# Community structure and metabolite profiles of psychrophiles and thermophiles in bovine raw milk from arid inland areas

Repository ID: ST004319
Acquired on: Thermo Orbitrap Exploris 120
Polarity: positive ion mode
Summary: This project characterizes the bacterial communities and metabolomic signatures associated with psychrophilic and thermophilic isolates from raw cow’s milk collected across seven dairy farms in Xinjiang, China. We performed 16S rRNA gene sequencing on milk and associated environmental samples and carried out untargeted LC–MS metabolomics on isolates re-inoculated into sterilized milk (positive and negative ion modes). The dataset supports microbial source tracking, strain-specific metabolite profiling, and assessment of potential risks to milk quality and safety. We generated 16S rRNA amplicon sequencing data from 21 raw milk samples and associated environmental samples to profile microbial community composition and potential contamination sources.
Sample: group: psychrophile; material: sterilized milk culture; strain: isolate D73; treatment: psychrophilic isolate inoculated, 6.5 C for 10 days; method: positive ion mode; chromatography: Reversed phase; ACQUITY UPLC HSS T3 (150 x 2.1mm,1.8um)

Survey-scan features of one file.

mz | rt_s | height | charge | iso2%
345.3562 | 363 | 1.3e5 | - | -
359.2200 | 363 | 7.8e4 | - | -
323.2423 | 363 | 5.5e4 | - | -
496.3856 | 363 | 4.5e4 | - | -
395.1693 | 363 | 4.4e4 | - | -
332.3318 | 363 | 3.8e5 | 1 | -
137.1075 | 363 | 4.9e4 | - | -
358.3687 | 363 | 1.1e5 | - | -
244.2275 | 363 | 7.7e4 | - | -
342.3372 | 363 | 6.1e4 | - | -
265.1802 | 363 | 5.8e4 | - | -
707.5937 | 363 | 5.7e4 | - | -
311.2219 | 363 | 5.2e4 | - | -
304.2852 | 363 | 5.1e4 | - | -
523.4728 | 363 | 5.0e4 | - | -
253.1625 | 363 | 2.8e5 | 1 | -
337.2362 | 363 | 7.2e4 | - | -
199.1696 | 363 | 7.1e4 | - | -
526.2935 | 363 | 5.6e4 | - | -
824.6550 | 363 | 5.5e4 | - | -
540.4113 | 363 | 4.8e4 | - | -
324.2518 | 363 | 4.8e4 | - | -
451.2103 | 363 | 4.4e4 | - | -
302.2695 | 364 | 3.5e5 | 1 | -
637.4658 | 364 | 9.6e4 | - | -
478.2950 | 364 | 7.1e4 | - | -
677.2387 | 364 | 6.7e4 | - | -
265.2166 | 364 | 5.9e4 | - | -
689.2003 | 364 | 5.0e4 | - | -
579.7314 | 364 | 4.9e4 | - | -
360.3481 | 364 | 7.9e4 | - | -
693.2336 | 364 | 7.7e4 | - | -
659.4465 | 364 | 7.0e4 | - | -
298.3475 | 364 | 5.7e4 | - | -
334.2748 | 364 | 5.0e4 | - | -
203.1434 | 364 | 4.8e4 | - | -
198.1856 | 364 | 5.0e4 | - | -
305.2098 | 364 | 5.0e4 | - | -
658.5111 | 364 | 4.4e4 | - | -
226.9520 | 364 | 4.4e4 | - | -
293.2116 | 365 | 1.1e5 | - | -
113.0347 | 365 | 5.9e4 | - | -
255.2323 | 365 | 4.4e4 | - | -
315.1209 | 365 | 1.2e5 | - | -
283.2636 | 365 | 8.9e4 | - | -
342.3736 | 365 | 8.1e4 | - | -
702.2489 | 365 | 8.0e4 | - | -
191.1798 | 365 | 7.0e4 | - | -
227.2010 | 365 | 2.4e5 | 1 | -
249.1830 | 365 | 2.2e5 | - | -
306.2433 | 365 | 9.3e4 | - | -
356.3896 | 365 | 7.2e4 | - | -
330.3009 | 366 | 2.5e5 | - | -
502.2940 | 366 | 1.2e5 | - | -
218.1542 | 366 | 8.3e4 | - | -
245.0481 | 366 | 8.0e4 | - | -
647.2281 | 366 | 6.9e4 | - | -
341.1947 | 366 | 6.8e4 | - | -
685.4782 | 366 | 5.7e4 | - | -
239.6649 | 366 | 4.0e5 | 2 | -
170.0967 | 366 | 2.3e5 | - | -
160.1123 | 366 | 1.1e5 | - | -
301.0760 | 366 | 7.9e4 | - | -
203.0706 | 366 | 7.8e4 | - | -
405.1706 | 366 | 7.7e4 | - | -
772.5853 | 366 | 5.5e4 | - | -
842.6684 | 366 | 5.2e4 | - | -
310.3111 | 366 | 5.0e4 | - | -
700.6462 | 366 | 4.5e4 | - | -
540.4481 | 366 | 4.3e4 | - | -
987.3603 | 366 | 3.4e5 | 1 | 26
149.0599 | 366 | 3.3e5 | - | -
708.3965 | 366 | 1.4e5 | - | -
123.0806 | 366 | 8.8e4 | - | -
121.0286 | 366 | 6.0e4 | - | -
418.2442 | 366 | 5.9e4 | - | -
438.3200 | 366 | 5.4e4 | - | -
201.9727 | 366 | 4.8e4 | - | -
518.4064 | 366 | 1.3e5 | - | -
423.1998 | 366 | 9.0e4 | - | -
449.3721 | 366 | 7.6e4 | - | -
473.3188 | 366 | 6.9e4 | - | -
579.3972 | 366 | 6.9e4 | - | -
745.3005 | 366 | 6.7e4 | - | -
549.4887 | 366 | 4.4e4 | - | -
442.4263 | 367 | 3.7e5 | 1 | -
416.3378 | 367 | 6.7e4 | - | -
331.3406 | 367 | 5.7e4 | - | -
126.0551 | 367 | 5.3e4 | - | -
318.0987 | 367 | 2.0e5 | - | -
337.1055 | 367 | 1.6e5 | - | -
125.0842 | 367 | 5.8e4 | - | -
269.1752 | 367 | 5.6e4 | - | -
257.1000 | 367 | 5.0e4 | - | -
438.3793 | 367 | 4.9e4 | - | -
600.4700 | 367 | 4.8e4 | - | -
707.3925 | 367 | 2.6e5 | - | -
327.0086 | 367 | 2.2e5 | - | -
329.0062 | 367 | 1.3e5 | - | -
907.5361 | 367 | 6.7e4 | - | -
